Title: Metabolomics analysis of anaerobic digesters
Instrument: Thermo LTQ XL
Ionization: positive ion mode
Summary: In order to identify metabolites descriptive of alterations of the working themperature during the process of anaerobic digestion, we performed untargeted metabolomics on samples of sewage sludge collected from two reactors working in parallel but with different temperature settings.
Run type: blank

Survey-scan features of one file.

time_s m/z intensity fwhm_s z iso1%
919 274.912 1.8e4 15 - -
919 339.484 1.4e4 19 - -
919 222.152 1.2e4 8 - -
919 105.492 1.1e4 13 - -
919 157.998 9.2e3 8 - -
920 196.902 4.1e4 16 - -
920 196.908 2.2e4 15 - -
920 212.005 1.9e4 7 - -
920 355.057 1.4e4 6 - -
920 153.886 8.4e3 6 - -
920 202.000 8.2e3 11 - -
921 98.975 3.5e4 19 - -
921 256.952 1.7e4 13 - -
921 200.031 1.4e4 15 - -
921 199.180 1.3e4 67 - -
921 345.398 1.3e4 11 - -
921 152.915 1.1e4 15 - -
921 194.900 1.0e4 11 - -
922 201.072 1.1e4 12 - -
922 191.022 8.0e3 12 - -
922 64.015 7.6e4 72 - -
922 146.094 2.8e4 18 - -
922 256.957 1.3e4 17 - -
923 196.921 1.7e4 8 - -
923 291.001 9.8e3 6 - -
924 610.839 1.3e4 49 - -
924 102.034 1.2e4 12 - -
924 312.960 1.1e4 7 - -
924 275.891 8.1e3 8 - -
925 164.106 1.2e5 5 - -
925 256.932 3.3e4 15 - -
925 109.973 1.8e4 18 - -
925 193.902 1.2e4 13 - -
925 205.955 1.2e4 16 - -
925 479.276 1.1e4 21 - -
925 194.758 8.4e3 17 - -
926 88.075 3.1e5 4 - -
926 286.107 2.4e4 42 - -
926 211.499 9.8e3 9 - -
926 149.117 9.2e3 5 - -
927 212.006 1.4e4 16 - -
928 286.120 2.5e4 42 - -
928 195.907 1.1e4 9 - -
928 168.460 1.0e4 11 - -
929 158.012 2.0e5 40 - -
929 164.107 9.4e4 10 - -
929 256.947 2.5e4 24 - -
929 81.988 2.2e4 23 - -
929 232.521 2.0e4 5 - -
929 164.126 1.3e4 34 - -
929 192.052 1.2e4 8 - -
929 216.931 1.2e4 4 - -
929 354.891 9.7e3 6 - -
929 102.091 8.2e3 9 - -
930 355.991 1.0e4 6 - -
930 128.992 2.7e4 15 - -
930 90.526 1.4e4 11 - -
930 231.018 1.4e4 27 - -
930 100.112 9.9e3 12 - -
930 222.152 9.1e3 7 - -
931 195.918 8.1e4 26 - -
931 212.007 1.8e4 22 - -
931 109.972 1.6e4 53 - -
931 158.154 1.1e4 14 - -
931 185.046 8.3e3 6 - -
932 164.103 3.8e4 9 - -
932 317.963 1.7e4 22 - -
932 230.519 1.5e4 9 - -
932 130.058 9.6e3 12 - -
933 164.093 1.3e4 21 - -
933 354.407 1.1e4 8 - -
933 149.023 9.3e3 9 - -
934 256.934 4.5e4 9 - -
934 256.945 4.1e4 14 - -
934 200.018 2.7e4 21 - -
934 388.456 1.2e4 5 - -
934 353.558 1.1e4 6 - -
934 77.004 9.0e3 17 - -
935 195.902 1.5e4 16 - -
935 194.900 1.3e4 16 - -
935 453.853 1.2e4 12 - -
935 296.893 9.7e3 20 - -
935 186.043 9.1e3 17 - -
936 158.986 2.1e4 15 - -
936 202.500 2.0e4 12 - -
936 353.407 1.1e4 12 - -
937 226.941 8.6e3 6 - -
937 196.004 1.6e4 5 - -
937 170.128 1.4e4 27 - -
937 323.384 1.4e4 16 - -
937 358.900 1.3e4 20 - -
937 159.015 8.5e3 9 - -
938 88.075 3.2e5 68 - -
938 143.994 9.1e3 17 - -
940 193.143 1.9e4 16 - -
940 158.984 1.8e4 18 - -
940 256.951 1.7e4 16 - -
940 403.379 1.5e4 28 - -
940 141.113 1.3e4 27 - -
940 193.902 1.2e4 27 - -
940 402.047 1.2e4 5 - -
940 293.965 1.1e4 25 - -
941 123.091 2.1e5 35 1 5
941 99.091 1.0e5 124 - -
941 325.073 3.6e4 15 - -
941 168.460 1.2e4 14 - -
941 149.023 1.0e4 10 - -
941 137.890 9.8e3 11 - -
941 290.000 8.3e3 8 - -
942 144.982 4.3e4 43 - -
942 98.975 3.0e4 10 - -
942 256.926 2.9e4 18 - -
942 202.019 1.5e4 29 - -
942 452.884 1.5e4 25 - -
942 195.900 1.3e4 24 - -
942 194.906 9.6e3 6 - -
942 139.990 9.2e3 16 - -
942 269.101 9.1e3 7 - -
943 211.005 4.1e4 24 - -
943 196.902 3.9e4 11 - -
943 146.094 2.5e4 8 - -
943 151.096 2.3e4 58 - -
943 196.899 1.9e4 7 - -
943 354.941 1.2e4 32 - -
943 128.491 9.6e3 16 - -
943 275.890 9.1e3 11 - -
944 196.915 2.0e4 17 - -
944 81.988 1.8e4 13 - -
944 482.873 1.7e4 11 - -
944 89.460 9.5e3 5 - -
944 168.123 8.9e3 7 - -
944 89.079 8.4e3 8 - -
945 268.103 4.0e4 68 - -
945 159.999 1.4e4 21 - -
945 178.125 4.9e4 20 - -
945 108.479 1.7e4 21 - -
945 288.117 1.4e4 59 - -
945 137.888 1.2e4 29 - -
946 449.217 2.0e4 24 - -
946 146.099 1.9e4 18 - -
946 294.926 1.4e4 25 - -
946 413.944 1.3e4 58 - -
946 354.408 1.3e4 9 - -
947 124.086 4.8e4 58 - -
947 195.902 1.5e4 7 - -
947 269.097 1.3e4 10 - -
947 157.999 9.5e3 10 - -
948 325.072 2.9e4 11 - -
948 339.484 1.5e4 35 - -
948 149.117 1.0e4 22 - -
949 118.086 2.1e4 13 - -
950 109.973 2.1e4 20 - -
950 292.894 1.5e4 12 - -
950 288.118 1.4e4 13 - -
950 200.019 1.3e4 8 - -
950 201.072 1.3e4 6 - -
950 322.884 1.2e4 11 - -
950 89.459 1.2e4 37 - -
950 142.034 8.6e3 9 - -
951 202.500 2.5e4 13 - -
951 146.099 2.2e4 14 - -
951 345.397 1.5e4 6 - -
951 338.929 1.4e4 6 - -
951 202.056 1.2e4 8 - -
951 194.901 1.2e4 53 - -
951 256.960 1.1e4 6 - -
951 243.288 9.3e3 14 - -
952 98.975 1.8e4 7 - -
952 402.377 1.4e4 8 - -
952 164.103 3.2e4 16 - -
952 164.122 2.2e4 10 - -
953 391.284 1.4e4 36 - -
953 479.277 1.2e4 27 - -
953 135.101 1.1e4 10 - -
953 213.900 1.1e4 6 - -
954 81.988 2.1e4 11 - -
954 146.980 2.1e4 27 - -
954 256.958 1.5e4 25 - -
955 98.975 2.0e4 8 - -
955 257.058 8.6e3 6 - -
956 414.928 3.9e4 59 - -
956 199.180 1.5e4 21 - -
956 309.461 1.4e4 9 - -
956 324.061 1.4e4 13 - -
956 168.123 1.1e4 7 - -
957 164.107 1.8e5 4 - -
957 268.097 3.4e4 7 - -
957 164.080 2.4e4 35 - -
957 202.027 1.2e4 10 - -
957 90.526 1.1e4 11 - -
957 100.112 8.3e3 6 - -
958 295.426 2.1e4 18 - -
958 313.960 1.5e4 14 - -
958 286.107 1.3e4 11 - -
958 167.110 1.2e4 12 - -
958 482.873 1.0e4 12 - -
959 286.120 2.2e4 14 - -
959 228.975 1.0e4 7 - -
959 275.906 9.6e3 10 - -
960 164.140 1.9e4 19 - -
